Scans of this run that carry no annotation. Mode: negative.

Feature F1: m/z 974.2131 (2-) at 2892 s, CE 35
325.2945 (26), 605.1464 (100), 606.5266 (14), 636.5530 (14), 777.3782 (12), 813.4431 (33), 880.1048 (10), 943.9829 (19), 945.5921 (19), 957.5486 (27)

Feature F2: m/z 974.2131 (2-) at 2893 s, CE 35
358.8818 (48), 432.4150 (44), 680.5875 (100), 738.3040 (45), 841.8536 (55), 930.2379 (41), 930.9772 (51), 937.6168 (55), 938.5231 (62), 955.6777 (85)

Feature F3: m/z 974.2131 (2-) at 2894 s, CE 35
325.2976 (27), 605.3095 (100), 606.3318 (40), 649.0426 (21), 718.8574 (28), 930.2242 (23), 956.4453 (24), 957.5834 (47), 1298.8964 (56), 1300.1801 (61)

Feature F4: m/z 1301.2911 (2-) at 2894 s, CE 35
455.1099 (3), 473.3000 (2), 563.1780 (2), 605.2208 (100), 606.2971 (95), 648.9045 (13), 650.0320 (4), 1211.8192 (23), 1255.0505 (3), 1255.9813 (23)

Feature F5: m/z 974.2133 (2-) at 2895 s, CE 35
563.3793 (6), 605.2136 (100), 606.2394 (43), 648.8467 (18), 649.4981 (6), 650.1305 (7), 1255.1299 (9), 1255.9792 (7), 1298.8888 (51), 1299.9717 (63)

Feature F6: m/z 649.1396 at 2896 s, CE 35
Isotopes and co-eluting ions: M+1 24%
507.3305 (10), 525.5630 (7), 571.4156 (8), 591.3026 (10), 606.3852 (34), 607.3261 (100), 609.2939 (8), 615.4786 (9), 632.3302 (8), 633.3058 (32)

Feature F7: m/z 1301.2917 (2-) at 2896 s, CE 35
473.5032 (2), 546.3585 (1), 563.3094 (2), 605.2394 (100), 606.2286 (87), 648.8355 (5), 649.9523 (6), 1211.7671 (22), 1255.3860 (4), 1256.0267 (15)

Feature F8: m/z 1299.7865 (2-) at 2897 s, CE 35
413.4457 (6), 605.3210 (100), 648.9839 (2), 1210.8152 (26), 1254.9353 (40)

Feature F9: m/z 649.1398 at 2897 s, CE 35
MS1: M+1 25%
525.1381 (5), 547.3358 (3), 605.2444 (12), 606.2346 (100), 607.2208 (60), 614.2403 (3), 615.4918 (5), 620.3067 (3), 632.1183 (13), 633.2986 (14)

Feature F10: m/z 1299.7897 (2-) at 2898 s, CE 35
605.3179 (100), 648.6592 (9), 1254.3940 (10), 1255.0657 (10)

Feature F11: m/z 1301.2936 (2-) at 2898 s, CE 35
473.2865 (2), 474.2144 (2), 563.3540 (2), 564.3762 (3), 605.2520 (100), 606.2569 (85), 648.7992 (4), 649.9659 (6), 1211.9695 (20), 1255.9045 (18)

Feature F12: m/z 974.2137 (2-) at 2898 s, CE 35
325.1955 (39), 605.2015 (100), 753.5859 (12), 767.5697 (15), 799.3170 (64), 931.5933 (37), 957.8580 (41), 1256.6837 (23), 1299.9967 (22), 1301.1195 (17)

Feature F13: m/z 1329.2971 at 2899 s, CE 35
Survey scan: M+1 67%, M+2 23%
970.4343 (57), 1169.3958 (100)

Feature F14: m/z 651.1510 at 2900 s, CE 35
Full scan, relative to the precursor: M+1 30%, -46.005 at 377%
507.1428 (14), 525.1820 (14), 547.3372 (10), 571.2093 (21), 589.3454 (37), 591.4453 (16), 607.3027 (95), 615.3616 (27), 632.3597 (14), 633.3657 (100)

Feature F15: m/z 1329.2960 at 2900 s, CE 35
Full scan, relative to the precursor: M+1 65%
1178.4510 (76), 1310.2201 (100)

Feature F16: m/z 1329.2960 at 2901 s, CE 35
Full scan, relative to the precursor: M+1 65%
503.3543 (47), 593.5070 (86), 648.9080 (42), 843.4481 (100), 1136.8538 (79), 1244.5615 (27)

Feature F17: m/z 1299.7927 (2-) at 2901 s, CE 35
605.2961 (100), 648.9812 (7), 1210.9939 (12), 1236.8881 (4), 1254.6113 (8), 1255.3383 (4)

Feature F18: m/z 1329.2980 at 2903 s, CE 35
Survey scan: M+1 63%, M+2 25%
787.3036 (100), 1170.2019 (23)

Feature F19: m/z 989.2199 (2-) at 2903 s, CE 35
623.2216 (39), 645.5107 (26), 671.6371 (67), 689.2909 (26), 830.4738 (27), 844.5573 (49), 913.1595 (32), 919.7303 (29), 970.3555 (90), 971.4349 (100)

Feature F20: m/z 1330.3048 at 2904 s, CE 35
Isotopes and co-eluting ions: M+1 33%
605.5071 (100), 735.5552 (13), 1207.3020 (7), 1292.9877 (7)

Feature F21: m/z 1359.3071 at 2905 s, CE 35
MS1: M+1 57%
903.4642 (100)

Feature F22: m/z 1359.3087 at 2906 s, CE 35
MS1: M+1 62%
1252.9797 (100), 1340.8188 (62)

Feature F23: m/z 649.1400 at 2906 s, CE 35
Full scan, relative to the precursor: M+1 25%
412.4460 (5), 457.8044 (5), 473.3787 (14), 507.2214 (5), 509.1723 (5), 559.2580 (7), 606.2704 (86), 620.3859 (12), 632.0239 (100), 632.7663 (7)

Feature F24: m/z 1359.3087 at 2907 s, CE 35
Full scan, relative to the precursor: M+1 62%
605.1915 (100), 635.3048 (25), 1197.4253 (27), 1279.5337 (30), 1315.6766 (68), 1341.4366 (91)

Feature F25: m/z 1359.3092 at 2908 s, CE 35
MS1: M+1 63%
849.5621 (100)

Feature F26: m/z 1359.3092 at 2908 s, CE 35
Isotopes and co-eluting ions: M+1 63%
1209.7960 (38), 1295.9456 (100)

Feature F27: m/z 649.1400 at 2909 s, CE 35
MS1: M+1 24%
314.0968 (5), 444.2626 (5), 520.5240 (4), 546.3118 (10), 590.4448 (5), 605.2425 (11), 606.2537 (100), 618.5714 (4), 620.2949 (27), 632.2723 (38)

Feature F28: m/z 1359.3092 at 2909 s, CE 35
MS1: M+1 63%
474.2969 (8), 635.3347 (92), 636.3291 (100), 678.1351 (9), 679.2244 (10), 1230.1338 (5), 1254.5288 (9), 1271.6780 (11), 1314.9930 (14), 1315.8247 (7)

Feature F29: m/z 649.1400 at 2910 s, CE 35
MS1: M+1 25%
378.9360 (5), 517.0012 (5), 528.3038 (19), 545.1830 (12), 573.5470 (7), 587.3859 (6), 605.3567 (100), 607.3217 (11), 619.4855 (8), 631.2296 (71)

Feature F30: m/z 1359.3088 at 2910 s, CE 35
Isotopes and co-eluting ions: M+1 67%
563.2750 (49), 635.3881 (73), 1195.7303 (85), 1274.5034 (29), 1341.7272 (100)

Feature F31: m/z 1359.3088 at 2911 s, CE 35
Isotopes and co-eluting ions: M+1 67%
636.3417 (100), 994.3171 (42), 1315.7196 (22), 1316.6366 (44)

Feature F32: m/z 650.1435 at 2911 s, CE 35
393.2583 (10), 545.0515 (15), 546.4043 (29), 572.3829 (11), 573.2816 (11), 605.4111 (55), 606.3091 (94), 627.6364 (35), 631.4664 (53), 632.3866 (100)

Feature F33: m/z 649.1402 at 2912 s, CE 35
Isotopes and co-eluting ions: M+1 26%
269.0142 (12), 379.2515 (9), 443.6732 (23), 472.4851 (36), 545.3060 (18), 573.2801 (8), 587.4162 (7), 605.4550 (100), 612.4138 (21), 631.3486 (99)

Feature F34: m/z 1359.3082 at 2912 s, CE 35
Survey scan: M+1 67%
636.7529 (100)

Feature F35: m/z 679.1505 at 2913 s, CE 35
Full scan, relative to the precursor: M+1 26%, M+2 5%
620.6584 (12), 621.4045 (33), 631.2841 (8), 635.2972 (8), 636.3052 (39), 637.2048 (100), 648.4114 (15), 649.4092 (40), 662.3563 (9), 663.3504 (28)

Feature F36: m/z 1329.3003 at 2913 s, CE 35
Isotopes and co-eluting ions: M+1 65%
594.3431 (6), 605.3383 (19), 606.3895 (7), 635.1295 (100), 636.2284 (44), 679.7622 (6), 1241.6155 (13), 1242.2426 (23), 1285.8600 (8), 1312.2863 (45)

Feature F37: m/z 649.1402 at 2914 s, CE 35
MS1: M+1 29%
472.2739 (78), 483.7013 (78), 491.2791 (38), 492.3083 (33), 521.2853 (25), 572.4961 (31), 599.3892 (41), 605.2166 (95), 606.6542 (100), 607.5895 (37)

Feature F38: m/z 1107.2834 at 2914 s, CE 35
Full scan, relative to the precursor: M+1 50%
606.4590 (27), 842.7893 (100), 895.2025 (17), 930.8557 (14), 944.6323 (47), 958.5500 (51), 991.3132 (14), 1062.4866 (25), 1086.8414 (68), 1089.4905 (46)

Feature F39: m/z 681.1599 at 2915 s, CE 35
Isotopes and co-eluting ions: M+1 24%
621.1453 (4), 635.3679 (7), 636.2373 (31), 637.2655 (100), 648.2426 (2), 649.2217 (5), 663.3723 (2)

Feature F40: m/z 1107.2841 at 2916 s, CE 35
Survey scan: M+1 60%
491.2430 (100), 584.3094 (68), 621.4193 (43), 683.0413 (32), 791.5095 (30), 851.3942 (50), 1013.3376 (33), 1062.3357 (39), 1063.5291 (38), 1088.5475 (48)

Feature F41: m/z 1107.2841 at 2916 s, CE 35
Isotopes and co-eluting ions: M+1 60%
699.6348 (53), 702.1889 (97), 814.1604 (68), 879.6387 (41), 912.7096 (40), 1063.3030 (80), 1065.6443 (64), 1068.0608 (61), 1077.2981 (36), 1089.9919 (100)

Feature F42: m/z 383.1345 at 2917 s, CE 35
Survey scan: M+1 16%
163.9747 (27), 179.0099 (100)

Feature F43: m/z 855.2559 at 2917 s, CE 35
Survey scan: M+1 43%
383.0871 (100), 567.3268 (3), 649.2344 (4), 677.6509 (3), 681.6603 (3), 708.3824 (4), 767.2894 (12), 811.1327 (17), 823.6281 (4), 837.4520 (3)

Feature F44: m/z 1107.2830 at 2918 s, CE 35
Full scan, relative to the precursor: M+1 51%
535.3546 (41), 605.2228 (62), 625.2075 (40), 645.3762 (100), 649.8686 (58), 799.7218 (72), 930.8273 (86), 1003.7203 (100), 1063.2554 (67), 1089.7987 (45)

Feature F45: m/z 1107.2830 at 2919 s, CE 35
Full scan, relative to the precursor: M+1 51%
481.5691 (57), 565.2996 (72), 593.5757 (75), 613.3209 (98), 929.6697 (60), 970.3829 (80), 994.7747 (35), 1047.6836 (90), 1078.4666 (50), 1089.3071 (100)

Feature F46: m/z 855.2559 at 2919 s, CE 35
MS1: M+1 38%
383.1693 (100), 426.7096 (6), 680.3821 (2), 681.1644 (4), 725.2841 (2), 767.3790 (28), 810.7018 (5), 811.5493 (3), 823.3218 (3), 837.3893 (3)

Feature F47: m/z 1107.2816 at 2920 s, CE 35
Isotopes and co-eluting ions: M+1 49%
467.3651 (54), 499.4850 (23), 621.4552 (83), 695.3697 (66), 777.9717 (38), 845.2361 (31), 932.8416 (28), 984.8689 (25), 1086.1008 (31), 1089.3435 (100)

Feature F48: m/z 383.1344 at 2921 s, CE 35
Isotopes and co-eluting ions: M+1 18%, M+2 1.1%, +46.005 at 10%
164.0537 (26), 179.0222 (100)

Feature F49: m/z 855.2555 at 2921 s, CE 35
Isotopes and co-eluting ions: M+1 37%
383.1363 (100), 384.2407 (15), 426.5215 (4), 725.4248 (4), 767.4125 (10), 810.6229 (7), 811.4670 (4), 812.3978 (4), 837.4399 (4), 838.4554 (4)

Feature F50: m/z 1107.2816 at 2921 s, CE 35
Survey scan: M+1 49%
357.2993 (100), 491.1895 (21), 560.2847 (17), 658.3120 (31), 946.3494 (47), 947.4967 (57), 957.0981 (68), 1019.2415 (17), 1077.4485 (51), 1091.6133 (23)

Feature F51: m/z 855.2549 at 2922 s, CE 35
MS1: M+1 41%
383.1409 (100), 384.1661 (9), 426.2045 (3), 427.0476 (2), 679.6660 (1), 767.3600 (6), 768.2552 (2), 810.1639 (2), 823.0154 (1)

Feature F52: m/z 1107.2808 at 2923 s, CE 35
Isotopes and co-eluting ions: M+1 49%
571.4669 (53), 607.1526 (16), 694.6470 (15), 913.2576 (35), 933.8302 (100), 1006.9476 (58), 1047.6963 (30), 1078.8267 (20), 1090.5872 (61), 1091.4667 (78)

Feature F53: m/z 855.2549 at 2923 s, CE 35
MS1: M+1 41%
354.3866 (43), 383.1863 (60), 384.0762 (37), 385.2018 (100), 613.0302 (32), 680.8434 (41), 681.5883 (52), 693.4670 (21), 821.4302 (28), 839.5198 (34)

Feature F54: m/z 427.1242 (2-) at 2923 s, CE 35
145.1213 (12), 162.9740 (4), 217.3692 (10), 240.3273 (22), 307.2879 (100), 339.1248 (9), 349.4080 (8), 355.2282 (20), 408.4247 (6), 409.1748 (9)

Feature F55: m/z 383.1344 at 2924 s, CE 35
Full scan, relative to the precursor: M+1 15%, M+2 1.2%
164.0450 (28), 165.0605 (23), 179.0329 (98), 180.0267 (100), 342.3082 (1)

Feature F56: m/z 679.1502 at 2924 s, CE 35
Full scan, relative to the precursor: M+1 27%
635.2637 (100)

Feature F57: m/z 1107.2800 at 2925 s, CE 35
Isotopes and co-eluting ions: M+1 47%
695.7951 (29), 914.3488 (100), 933.6191 (16), 945.1884 (32)

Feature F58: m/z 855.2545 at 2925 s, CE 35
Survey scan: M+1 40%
383.2180 (98), 384.1081 (100), 593.5097 (8), 607.5336 (8), 681.8610 (17), 682.4926 (15), 743.5983 (8), 768.3593 (18), 811.8194 (7), 813.4675 (14)

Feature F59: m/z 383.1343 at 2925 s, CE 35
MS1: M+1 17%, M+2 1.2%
164.0301 (30), 165.0014 (21), 179.0255 (100), 180.0388 (84)

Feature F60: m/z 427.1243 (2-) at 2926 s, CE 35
145.0527 (83), 163.1799 (44), 201.4892 (31), 307.2209 (100), 341.4688 (43), 364.1111 (78), 365.3566 (43), 366.9013 (47), 375.3515 (32), 385.1610 (43)

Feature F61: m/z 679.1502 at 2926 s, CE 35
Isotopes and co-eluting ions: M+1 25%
635.2328 (100)

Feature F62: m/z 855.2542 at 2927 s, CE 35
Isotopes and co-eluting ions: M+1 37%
382.9801 (100), 384.2864 (81), 385.2838 (16), 622.4798 (35), 663.6860 (25), 681.5754 (13), 694.5126 (21), 768.3832 (39), 813.5237 (31), 839.2385 (18)

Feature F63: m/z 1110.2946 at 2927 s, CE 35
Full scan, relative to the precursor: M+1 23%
719.4237 (31), 933.6318 (47), 1038.2363 (92), 1058.6134 (32), 1065.2173 (12), 1066.1265 (100)

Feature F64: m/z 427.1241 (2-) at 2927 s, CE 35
201.2240 (49), 307.0801 (66), 309.2712 (70), 341.2219 (52), 347.3693 (81), 348.2949 (53), 355.2416 (80), 379.5197 (63), 383.0363 (100), 409.0727 (95)

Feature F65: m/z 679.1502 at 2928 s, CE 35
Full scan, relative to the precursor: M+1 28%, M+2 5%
635.2234 (100)

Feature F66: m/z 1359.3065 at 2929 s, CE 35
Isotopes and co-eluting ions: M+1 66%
757.2256 (100)

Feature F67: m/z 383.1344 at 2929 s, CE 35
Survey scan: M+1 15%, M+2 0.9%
164.0042 (28), 164.9729 (25), 179.1006 (100), 180.0726 (97)

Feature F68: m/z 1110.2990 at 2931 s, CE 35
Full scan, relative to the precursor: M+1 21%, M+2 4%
457.0385 (57), 651.4889 (60), 735.6704 (100), 777.8621 (37), 781.8271 (38), 933.5221 (56), 1032.1614 (38), 1065.7784 (70), 1066.6060 (71), 1091.4600 (36)

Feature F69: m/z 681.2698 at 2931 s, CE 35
523.1126 (4), 589.2946 (14), 605.4582 (2), 621.3273 (57), 631.3146 (9), 635.3065 (3), 636.6190 (8), 637.2382 (100), 649.2786 (81), 663.3082 (21)

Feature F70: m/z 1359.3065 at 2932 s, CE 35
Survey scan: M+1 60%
1051.1826 (100)

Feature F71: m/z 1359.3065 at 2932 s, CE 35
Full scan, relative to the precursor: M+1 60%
937.5448 (60), 1340.2832 (43), 1341.0979 (100)

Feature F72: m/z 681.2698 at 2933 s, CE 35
523.2010 (6), 589.3448 (19), 605.4108 (2), 621.2254 (64), 631.3804 (15), 635.3127 (2), 636.6734 (10), 637.3679 (87), 649.3383 (100), 663.2943 (21)

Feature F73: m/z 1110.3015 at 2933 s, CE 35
686.6038 (100), 783.7254 (54), 1014.6367 (72), 1092.4951 (71)

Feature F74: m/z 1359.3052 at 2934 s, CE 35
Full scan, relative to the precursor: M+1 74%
475.4629 (100), 1315.2878 (55)

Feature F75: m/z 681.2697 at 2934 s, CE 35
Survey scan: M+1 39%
523.2115 (5), 588.6631 (2), 589.2912 (15), 621.2105 (64), 630.7523 (3), 631.4010 (10), 635.2764 (2), 637.1839 (67), 649.2752 (100), 663.3384 (19)

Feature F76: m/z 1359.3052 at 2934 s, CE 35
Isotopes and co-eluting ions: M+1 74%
1096.5127 (100)

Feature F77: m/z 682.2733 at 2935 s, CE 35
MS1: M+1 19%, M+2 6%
589.5233 (8), 590.3506 (15), 621.3087 (28), 622.4227 (72), 632.3060 (15), 638.3506 (18), 649.3344 (28), 650.3292 (100), 663.3313 (6), 664.3683 (23)

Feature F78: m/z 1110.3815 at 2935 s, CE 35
355.2922 (67), 736.0884 (15), 827.5302 (55), 933.5582 (24), 934.6582 (31), 984.6758 (16), 1047.5430 (100), 1066.5376 (41), 1091.2092 (55), 1092.2906 (35)

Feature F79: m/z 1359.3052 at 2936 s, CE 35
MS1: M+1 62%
635.3929 (100)

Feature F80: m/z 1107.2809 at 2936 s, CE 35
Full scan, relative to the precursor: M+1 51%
449.7979 (29), 510.3423 (77), 563.3302 (63), 569.0809 (42), 896.0526 (30), 933.7374 (84), 957.1812 (29), 1018.6377 (74), 1075.6721 (100)

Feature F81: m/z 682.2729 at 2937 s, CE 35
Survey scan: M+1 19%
589.5466 (5), 590.4193 (14), 621.2612 (25), 622.3129 (67), 632.3717 (12), 638.2421 (12), 649.3050 (31), 650.4249 (100), 663.2661 (7), 664.3878 (24)

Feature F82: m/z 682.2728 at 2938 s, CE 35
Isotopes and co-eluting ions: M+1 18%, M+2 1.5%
589.2631 (8), 590.3353 (17), 621.3314 (47), 622.2971 (67), 632.3767 (16), 638.2448 (10), 649.3400 (62), 650.3372 (100), 663.2764 (13), 664.3036 (22)

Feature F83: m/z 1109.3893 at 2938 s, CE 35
391.4378 (72), 561.6790 (45), 621.5381 (31), 677.2579 (100), 679.1410 (35), 691.3337 (55), 933.5172 (84), 1047.3608 (27), 1064.8523 (47), 1091.2181 (47)

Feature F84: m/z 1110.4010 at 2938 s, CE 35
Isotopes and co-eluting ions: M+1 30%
568.1293 (100), 990.6895 (68), 1024.6851 (94)

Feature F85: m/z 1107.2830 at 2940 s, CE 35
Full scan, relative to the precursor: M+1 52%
623.6483 (28), 643.9904 (13), 883.2494 (10), 909.3052 (8), 945.9758 (11), 1044.1980 (16), 1045.4575 (10), 1064.3083 (40), 1087.1106 (100), 1088.8318 (9)

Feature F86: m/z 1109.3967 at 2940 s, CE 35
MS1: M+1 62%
667.4739 (33), 749.4608 (40), 864.5676 (74), 932.7181 (36), 933.5955 (43), 961.5521 (30), 1011.6324 (94), 1059.2887 (81), 1077.3296 (59), 1091.5819 (100)

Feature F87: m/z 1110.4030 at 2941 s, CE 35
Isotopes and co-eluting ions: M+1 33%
504.6878 (42), 582.4947 (86), 934.5504 (26), 1035.5145 (88), 1066.1902 (100), 1089.5741 (33), 1092.7251 (51)

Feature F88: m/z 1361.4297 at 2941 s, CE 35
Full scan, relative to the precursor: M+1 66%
617.2332 (15), 1281.3676 (100)

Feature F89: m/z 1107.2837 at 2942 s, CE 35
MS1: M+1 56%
408.1528 (67), 664.9763 (20), 740.7107 (21), 776.1647 (13), 931.4612 (17), 956.3912 (20), 1062.8693 (26), 1086.8673 (100), 1088.0811 (15), 1089.5292 (30)

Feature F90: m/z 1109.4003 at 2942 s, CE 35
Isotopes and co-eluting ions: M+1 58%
517.3347 (68), 591.2385 (44), 697.5149 (100), 821.8087 (49), 929.3153 (80), 974.0952 (77), 1023.0953 (65), 1064.7809 (56), 1089.0205 (61), 1091.5852 (65)

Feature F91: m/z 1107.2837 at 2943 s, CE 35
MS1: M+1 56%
343.0361 (36), 575.4280 (14), 661.4949 (42), 944.3851 (76), 1005.0013 (15), 1044.0251 (13), 1086.0750 (38), 1087.9521 (100)

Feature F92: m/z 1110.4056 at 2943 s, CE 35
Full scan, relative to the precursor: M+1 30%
681.4793 (47), 828.5797 (93), 832.4399 (100), 1066.6398 (28), 1090.0203 (42)

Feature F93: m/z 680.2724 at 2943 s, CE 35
522.1686 (4), 544.4598 (2), 588.2769 (16), 604.4378 (3), 620.3348 (62), 630.3230 (14), 635.6152 (9), 636.3090 (100), 648.3169 (81), 662.2859 (21)

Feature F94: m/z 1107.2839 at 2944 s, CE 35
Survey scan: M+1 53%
503.1213 (32), 783.5020 (29), 797.4249 (32), 943.4756 (59), 977.3274 (41), 1004.5017 (34), 1017.5742 (56), 1062.6183 (32), 1086.9786 (44), 1089.5320 (100)

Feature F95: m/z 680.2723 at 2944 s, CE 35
522.3048 (5), 544.3605 (3), 588.3589 (14), 604.2877 (2), 620.2750 (60), 629.7967 (2), 630.3971 (12), 636.2245 (100), 648.3057 (91), 662.4356 (17)

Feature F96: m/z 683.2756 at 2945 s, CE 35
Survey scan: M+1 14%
590.3331 (8), 591.3939 (18), 622.3376 (37), 623.3713 (77), 632.5246 (7), 633.4166 (13), 650.4749 (55), 651.3603 (100), 664.4869 (9), 665.3130 (30)

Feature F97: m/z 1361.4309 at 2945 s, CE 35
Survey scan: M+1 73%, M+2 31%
818.3718 (100), 1226.9677 (46), 1268.6831 (73)

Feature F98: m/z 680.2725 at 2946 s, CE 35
522.3195 (5), 544.1962 (2), 588.3598 (19), 604.3607 (4), 620.3572 (72), 630.3189 (12), 636.2388 (93), 647.3474 (4), 648.3264 (100), 662.4146 (26)

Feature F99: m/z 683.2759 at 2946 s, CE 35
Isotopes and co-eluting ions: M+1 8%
590.4229 (11), 591.4293 (14), 621.2415 (7), 622.3494 (58), 623.3951 (62), 633.3917 (13), 650.3611 (64), 651.4246 (100), 664.2370 (17), 665.3232 (28)

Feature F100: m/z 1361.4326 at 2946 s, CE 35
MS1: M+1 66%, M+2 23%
619.2238 (100), 1237.2209 (42), 1261.6321 (33), 1342.9031 (83)

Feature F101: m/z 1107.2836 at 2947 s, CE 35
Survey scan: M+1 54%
433.3105 (40), 631.4321 (50), 773.4152 (89), 956.1174 (89), 992.5632 (100), 1064.3965 (28)

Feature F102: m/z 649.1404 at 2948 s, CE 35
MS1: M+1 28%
464.2667 (8), 465.3926 (8), 474.2197 (8), 492.3027 (100), 545.3263 (8), 589.3428 (16), 603.4168 (6), 605.3071 (10), 621.3141 (36), 631.3027 (32)

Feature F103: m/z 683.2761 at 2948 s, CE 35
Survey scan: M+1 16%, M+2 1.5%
590.3019 (9), 591.3255 (16), 621.5976 (12), 622.3873 (40), 623.3181 (59), 633.4326 (14), 650.3643 (66), 651.3482 (100), 664.2416 (18), 665.3011 (27)

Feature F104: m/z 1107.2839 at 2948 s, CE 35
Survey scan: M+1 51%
584.9683 (29), 630.5616 (16), 656.4163 (31), 931.6558 (100), 932.6541 (57), 988.5057 (48), 1056.4036 (23), 1063.7046 (27), 1088.3051 (15), 1090.4875 (34)

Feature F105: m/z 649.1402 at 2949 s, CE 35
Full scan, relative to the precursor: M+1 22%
464.2998 (7), 465.2760 (8), 474.2104 (7), 492.2154 (100), 545.2719 (9), 589.4008 (20), 603.3828 (6), 605.3009 (12), 621.3072 (32), 631.2922 (29)

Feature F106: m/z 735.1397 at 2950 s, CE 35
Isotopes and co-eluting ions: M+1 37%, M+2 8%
559.3389 (1), 577.2565 (5), 578.1600 (3), 579.2351 (2), 587.2451 (1), 591.4014 (2), 647.1822 (100), 675.3099 (2), 690.7544 (5), 717.3257 (2)

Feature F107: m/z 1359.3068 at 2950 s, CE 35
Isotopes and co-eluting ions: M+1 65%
575.6552 (19), 576.3427 (13), 593.3758 (20), 635.2373 (45), 636.1720 (100), 679.1995 (16), 679.9880 (14), 1271.5409 (10), 1315.2455 (19), 1316.1388 (16)

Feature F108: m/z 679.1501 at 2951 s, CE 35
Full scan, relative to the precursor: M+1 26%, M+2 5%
602.8201 (1), 603.4680 (5), 635.2289 (100), 647.3506 (8)

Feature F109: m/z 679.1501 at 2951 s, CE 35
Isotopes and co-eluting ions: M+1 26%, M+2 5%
588.3580 (17), 603.4011 (21), 604.2960 (13), 620.3307 (57), 630.4072 (10), 635.2527 (6), 636.2731 (45), 647.3193 (34), 648.3788 (100), 662.2855 (20)

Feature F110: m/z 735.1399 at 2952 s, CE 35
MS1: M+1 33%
577.1754 (1), 587.3420 (1), 647.1969 (100), 690.9351 (2)

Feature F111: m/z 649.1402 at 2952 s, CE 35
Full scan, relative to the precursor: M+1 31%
464.2939 (10), 492.3129 (100), 545.3146 (10), 587.4405 (10), 588.2698 (23), 589.2907 (39), 605.3192 (20), 606.2482 (13), 621.3000 (38), 631.2953 (34)

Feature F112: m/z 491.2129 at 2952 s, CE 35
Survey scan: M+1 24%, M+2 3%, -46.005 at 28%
445.2303 (100), 447.2471 (2), 463.2514 (2), 473.2076 (3)

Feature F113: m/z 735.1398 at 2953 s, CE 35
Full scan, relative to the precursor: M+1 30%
577.2987 (1), 587.3406 (2), 647.2114 (100), 690.7641 (2)

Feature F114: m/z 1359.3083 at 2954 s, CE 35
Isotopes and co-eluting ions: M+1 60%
753.3805 (100), 1193.7850 (85)

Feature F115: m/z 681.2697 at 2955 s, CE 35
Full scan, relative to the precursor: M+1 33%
523.3064 (8), 589.4426 (17), 620.5591 (11), 621.3215 (61), 631.3691 (14), 637.2791 (19), 648.2569 (11), 649.3964 (100), 662.8044 (7), 663.4424 (19)

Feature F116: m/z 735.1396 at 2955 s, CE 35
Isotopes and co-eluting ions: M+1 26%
578.1430 (1), 591.3190 (1), 592.3877 (2), 606.2817 (1), 633.4431 (1), 647.2678 (9), 648.3267 (100), 692.1280 (2), 717.2368 (2), 718.4148 (2)

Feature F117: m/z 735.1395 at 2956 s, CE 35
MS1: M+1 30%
588.3298 (1), 591.6321 (1), 647.3162 (9), 648.2571 (100)

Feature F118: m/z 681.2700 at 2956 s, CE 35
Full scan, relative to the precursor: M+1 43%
523.2924 (7), 589.3046 (19), 605.3237 (5), 620.6015 (10), 621.3210 (65), 631.2330 (17), 637.1652 (29), 648.3500 (15), 649.3314 (100), 663.2167 (24)

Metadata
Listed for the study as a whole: Petroselinum crispum, blank sample
Mass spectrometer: LTQ-FT (Thermo Fisher Scientific)
Run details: organism: Petroselinum crispum; cultivar: Paramount; tissue: shoot
Project: LC-MS analysis of parsley
Repository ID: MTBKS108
